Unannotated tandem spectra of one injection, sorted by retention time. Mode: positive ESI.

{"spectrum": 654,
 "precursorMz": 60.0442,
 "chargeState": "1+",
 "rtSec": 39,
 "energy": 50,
 "msms": [[43.0178, 337], [60.0443, 1000]]}

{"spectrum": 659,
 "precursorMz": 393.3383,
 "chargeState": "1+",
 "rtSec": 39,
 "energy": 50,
 "msms": [[251.1653, 208], [304.9781, 142], [322.2535, 1000], [332.1292, 153]]}

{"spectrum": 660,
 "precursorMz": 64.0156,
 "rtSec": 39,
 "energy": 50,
 "msms": [[62.4322, 1000]]}

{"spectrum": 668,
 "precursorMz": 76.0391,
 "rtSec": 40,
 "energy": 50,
 "msms": [[55.6665, 208], [76.0395, 1000]]}

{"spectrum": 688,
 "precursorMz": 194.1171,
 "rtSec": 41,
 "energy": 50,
 "msms": [[62.2317, 237], [68.2993, 266], [69.6479, 233], [80.8331, 215], [107.0490, 219], [135.0444, 1000], [157.3078, 226], [194.1174, 526]]}

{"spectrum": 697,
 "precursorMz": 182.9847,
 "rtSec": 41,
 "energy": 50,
 "msms": [[46.3674, 797], [101.2005, 965], [114.3014, 829], [114.6290, 845], [152.0849, 1000], [168.7089, 897]]}

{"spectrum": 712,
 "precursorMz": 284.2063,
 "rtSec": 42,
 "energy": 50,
 "msms": [[52.2244, 963], [85.5216, 1000], [129.0644, 851], [178.4320, 881], [193.3109, 965], [203.0293, 932]]}

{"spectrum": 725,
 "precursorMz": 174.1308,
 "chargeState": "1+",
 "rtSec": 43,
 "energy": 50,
 "msms": [[57.0697, 1000], [66.2868, 943], [93.5431, 876], [121.4526, 918], [125.9678, 955], [174.1297, 998]]}

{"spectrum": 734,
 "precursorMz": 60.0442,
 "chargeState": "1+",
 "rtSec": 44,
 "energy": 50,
 "msms": [[43.0178, 313], [60.0443, 1000]]}

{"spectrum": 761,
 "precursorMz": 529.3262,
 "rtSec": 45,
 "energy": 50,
 "msms": [[77.8710, 317], [91.0545, 601], [133.1014, 1000], [150.8795, 315], [499.1893, 322]]}

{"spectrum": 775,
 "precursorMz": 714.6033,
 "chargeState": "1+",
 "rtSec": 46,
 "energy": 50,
 "msms": [[95.0853, 249], [101.0401, 1000], [157.0663, 474], [413.3080, 315], [568.9394, 215]]}

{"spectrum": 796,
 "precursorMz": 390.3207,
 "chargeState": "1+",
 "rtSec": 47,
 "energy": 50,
 "msms": [[50.2147, 773], [51.3398, 813], [54.8581, 920], [67.0541, 935], [73.9615, 819], [79.5974, 787], [92.3669, 966], [97.4698, 806], [163.6820, 781], [228.4374, 1000], [246.6017, 926], [387.4830, 965]]}

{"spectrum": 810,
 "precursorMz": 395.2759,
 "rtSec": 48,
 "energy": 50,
 "msms": [[57.0698, 483], [89.0599, 346], [198.9792, 306], [395.2776, 1000]]}

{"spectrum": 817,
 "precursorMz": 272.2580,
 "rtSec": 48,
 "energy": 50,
 "msms": [[57.0698, 1000], [111.9619, 561], [272.2557, 799]]}

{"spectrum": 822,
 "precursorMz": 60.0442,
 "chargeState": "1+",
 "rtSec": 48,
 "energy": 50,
 "msms": [[43.0178, 370], [60.0443, 1000]]}

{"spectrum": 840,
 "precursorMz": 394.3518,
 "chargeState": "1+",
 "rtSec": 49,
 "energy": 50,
 "msms": [[57.0699, 833], [74.0313, 423], [89.0600, 1000], [133.0863, 462], [134.9193, 459]]}

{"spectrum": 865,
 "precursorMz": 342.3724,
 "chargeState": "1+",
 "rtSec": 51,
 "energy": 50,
 "msms": [[57.0698, 302], [94.1073, 178], [134.9086, 201], [244.2644, 294], [342.3757, 1000]]}

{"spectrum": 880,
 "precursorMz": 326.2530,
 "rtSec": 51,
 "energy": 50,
 "msms": [[59.0491, 1000]]}

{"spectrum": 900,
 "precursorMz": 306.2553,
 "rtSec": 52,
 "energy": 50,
 "msms": [[57.0699, 480], [106.0418, 381], [259.8788, 317], [306.2529, 1000]]}

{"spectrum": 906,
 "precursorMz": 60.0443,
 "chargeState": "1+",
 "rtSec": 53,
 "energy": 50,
 "msms": [[43.0178, 375], [60.0443, 1000]]}

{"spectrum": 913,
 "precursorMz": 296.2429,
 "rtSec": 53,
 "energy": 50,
 "msms": [[57.0700, 706], [59.0491, 628], [86.0600, 899], [100.0761, 1000], [165.0204, 452]]}

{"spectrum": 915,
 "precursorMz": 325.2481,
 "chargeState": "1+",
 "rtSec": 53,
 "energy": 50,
 "msms": [[51.3881, 561], [56.7740, 599], [59.0492, 1000], [65.7926, 639], [106.2909, 601], [182.0181, 737], [201.6150, 614], [244.1802, 660]]}

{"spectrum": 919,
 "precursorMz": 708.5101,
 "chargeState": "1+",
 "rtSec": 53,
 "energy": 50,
 "msms": [[285.8211, 257], [327.0772, 651], [383.1401, 577], [439.2013, 363], [495.2666, 1000], [551.3273, 644]]}

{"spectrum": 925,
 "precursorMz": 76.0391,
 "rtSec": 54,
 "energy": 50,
 "msms": [[44.4389, 250], [76.0392, 1000]]}

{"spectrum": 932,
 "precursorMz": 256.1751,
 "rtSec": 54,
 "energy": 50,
 "msms": [[256.1328, 479], [256.2032, 660], [256.2647, 731], [256.3005, 1000]]}

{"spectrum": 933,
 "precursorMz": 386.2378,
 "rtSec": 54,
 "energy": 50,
 "msms": [[87.0440, 1000], [89.0596, 792], [141.9542, 674], [151.1205, 648]]}

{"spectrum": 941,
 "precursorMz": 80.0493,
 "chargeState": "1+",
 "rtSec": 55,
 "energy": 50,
 "msms": [[71.7131, 53], [80.0493, 1000]]}

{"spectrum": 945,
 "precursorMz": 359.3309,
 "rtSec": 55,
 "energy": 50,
 "msms": [[57.0698, 232], [70.0652, 170], [113.0760, 374], [276.9088, 112], [323.3110, 278], [359.3304, 1000]]}

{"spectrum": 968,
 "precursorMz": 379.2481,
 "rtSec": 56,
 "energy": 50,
 "msms": [[92.9078, 288], [169.7894, 279], [234.1279, 1000], [298.1828, 278]]}

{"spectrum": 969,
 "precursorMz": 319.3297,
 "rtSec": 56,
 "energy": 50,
 "msms": [[57.0699, 186], [70.0653, 127], [86.1098, 132], [173.7890, 140], [319.3293, 1000]]}

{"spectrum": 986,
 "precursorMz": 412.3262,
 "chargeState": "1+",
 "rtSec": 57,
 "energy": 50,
 "msms": [[55.2246, 904], [56.1993, 1000], [63.7949, 849], [94.5456, 882], [110.4267, 968], [156.5388, 982]]}

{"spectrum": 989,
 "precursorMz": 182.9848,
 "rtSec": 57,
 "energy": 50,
 "msms": [[50.3205, 597], [61.1103, 551], [61.1396, 567], [108.8700, 572], [113.9638, 1000], [120.4897, 576]]}

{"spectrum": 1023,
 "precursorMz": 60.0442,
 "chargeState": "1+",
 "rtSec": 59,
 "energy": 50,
 "msms": [[42.0338, 21], [43.0178, 395], [60.0443, 1000]]}

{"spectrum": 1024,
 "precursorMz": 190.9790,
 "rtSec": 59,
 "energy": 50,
 "msms": [[57.3554, 882], [105.9630, 1000], [128.8825, 775]]}

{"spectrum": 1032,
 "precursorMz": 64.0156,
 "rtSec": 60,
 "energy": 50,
 "msms": [[46.0330, 944], [50.3311, 1000]]}

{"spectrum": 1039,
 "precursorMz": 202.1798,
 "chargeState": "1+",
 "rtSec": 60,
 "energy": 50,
 "msms": [[54.4037, 811], [68.4500, 836], [88.6038, 858], [102.0919, 1000], [114.9004, 888], [161.6746, 916], [202.1816, 907]]}

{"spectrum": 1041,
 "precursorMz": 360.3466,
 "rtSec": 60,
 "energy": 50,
 "msms": [[58.0650, 319], [88.9833, 295], [91.0543, 1000], [246.9214, 415]]}

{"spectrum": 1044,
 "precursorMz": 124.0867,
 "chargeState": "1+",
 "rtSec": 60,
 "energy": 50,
 "msms": [[124.0393, 1000], [124.0578, 297], [124.0760, 764], [124.0873, 677]]}

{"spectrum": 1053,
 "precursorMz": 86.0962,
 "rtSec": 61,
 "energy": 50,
 "msms": [[86.0601, 184], [86.0963, 1000]]}

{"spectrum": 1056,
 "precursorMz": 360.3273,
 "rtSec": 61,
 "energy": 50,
 "msms": [[52.8840, 901], [59.4762, 958], [66.8547, 864], [68.3960, 1000], [162.0282, 979], [307.5595, 942]]}

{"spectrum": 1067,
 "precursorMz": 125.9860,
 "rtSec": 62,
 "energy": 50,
 "msms": [[56.0376, 925], [56.3665, 855], [59.6258, 891], [60.6840, 867], [61.7541, 885], [63.2233, 941], [66.2520, 812], [72.8267, 928], [88.7236, 1000]]}

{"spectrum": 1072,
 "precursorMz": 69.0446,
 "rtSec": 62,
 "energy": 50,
 "msms": [[48.1849, 135], [69.0447, 1000]]}

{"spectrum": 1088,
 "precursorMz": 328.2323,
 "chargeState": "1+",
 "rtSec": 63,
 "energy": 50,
 "msms": [[62.0158, 921], [82.8773, 959], [122.1889, 989], [226.4320, 1000], [284.3847, 1000]]}

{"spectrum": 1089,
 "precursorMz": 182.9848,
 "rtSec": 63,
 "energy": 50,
 "msms": [[46.5948, 948], [48.9254, 846], [64.8510, 895], [95.2352, 1000], [101.5433, 920]]}

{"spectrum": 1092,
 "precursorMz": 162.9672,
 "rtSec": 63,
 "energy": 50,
 "msms": [[42.1021, 876], [54.0982, 951], [69.6361, 963], [112.9470, 993], [121.8632, 838], [130.6149, 1000], [157.3491, 856]]}

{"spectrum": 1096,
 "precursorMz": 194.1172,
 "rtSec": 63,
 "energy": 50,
 "msms": [[57.0881, 98], [58.0652, 152], [107.0494, 241], [135.0439, 1000], [194.1176, 586]]}

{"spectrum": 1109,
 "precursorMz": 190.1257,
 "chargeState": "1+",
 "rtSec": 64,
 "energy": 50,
 "msms": [[67.4353, 792], [74.5345, 771], [79.4688, 820], [103.2536, 806], [103.4953, 907], [190.1254, 1000]]}

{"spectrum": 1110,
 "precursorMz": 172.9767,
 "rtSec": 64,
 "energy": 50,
 "msms": [[43.5489, 880], [64.3582, 863], [95.1678, 955], [114.7245, 927], [131.5253, 1000], [134.4265, 916]]}

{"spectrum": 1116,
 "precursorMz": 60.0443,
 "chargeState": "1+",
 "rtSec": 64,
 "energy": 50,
 "msms": [[42.0337, 21], [43.0178, 357], [60.0443, 1000]]}

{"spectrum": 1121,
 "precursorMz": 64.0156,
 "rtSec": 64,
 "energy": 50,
 "msms": [[41.7686, 755], [62.4254, 1000]]}

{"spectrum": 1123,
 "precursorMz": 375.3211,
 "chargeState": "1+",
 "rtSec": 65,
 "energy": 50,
 "msms": [[99.1038, 1000], [124.9013, 794], [359.6111, 780]]}

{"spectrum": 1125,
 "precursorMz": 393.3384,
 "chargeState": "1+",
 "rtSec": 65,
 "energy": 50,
 "msms": [[140.0781, 255], [251.1664, 393], [322.2535, 1000], [386.9236, 290]]}

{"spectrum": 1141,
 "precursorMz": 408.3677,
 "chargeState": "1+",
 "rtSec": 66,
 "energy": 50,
 "msms": [[51.8021, 861], [52.9987, 1000], [53.1091, 845], [65.4560, 968], [74.3319, 941]]}

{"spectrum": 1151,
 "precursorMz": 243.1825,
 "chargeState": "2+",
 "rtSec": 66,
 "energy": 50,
 "msms": [[64.1647, 663], [102.0911, 1000], [180.1511, 636], [191.7766, 666], [276.7888, 683], [292.0571, 679], [347.9686, 670]]}

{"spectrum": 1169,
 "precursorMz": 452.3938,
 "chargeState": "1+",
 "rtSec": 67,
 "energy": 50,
 "msms": [[51.8661, 936], [54.5841, 1000], [55.2708, 882], [295.3173, 885]]}

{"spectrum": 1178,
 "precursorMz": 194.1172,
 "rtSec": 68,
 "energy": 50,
 "msms": [[50.6377, 223], [52.9703, 183], [62.2672, 208], [72.7491, 209], [73.5200, 211], [75.5688, 216], [82.1568, 199], [83.8347, 214], [88.6882, 219], [135.0434, 1000], [137.7614, 197], [194.1178, 337]]}

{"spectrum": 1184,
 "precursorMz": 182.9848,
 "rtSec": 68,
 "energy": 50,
 "msms": [[45.6209, 841], [46.4945, 860], [58.0551, 921], [65.5291, 915], [66.6250, 781], [81.9237, 867], [88.6073, 876], [113.9639, 1000], [157.4231, 854]]}

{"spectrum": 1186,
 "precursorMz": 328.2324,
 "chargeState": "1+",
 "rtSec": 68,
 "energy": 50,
 "msms": [[68.0846, 777], [103.4455, 1000], [108.3978, 965], [112.3052, 776], [260.5841, 786]]}

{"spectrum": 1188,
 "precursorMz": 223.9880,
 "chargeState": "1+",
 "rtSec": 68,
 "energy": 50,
 "msms": [[114.7720, 943], [216.7081, 929], [221.2296, 1000]]}

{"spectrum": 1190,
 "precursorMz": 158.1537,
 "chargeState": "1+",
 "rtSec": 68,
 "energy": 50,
 "msms": [[41.6654, 473], [89.2588, 504], [97.7256, 455], [158.1537, 1000]]}

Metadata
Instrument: Thermo Orbitrap Exploris 240
Run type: blank
Dataset: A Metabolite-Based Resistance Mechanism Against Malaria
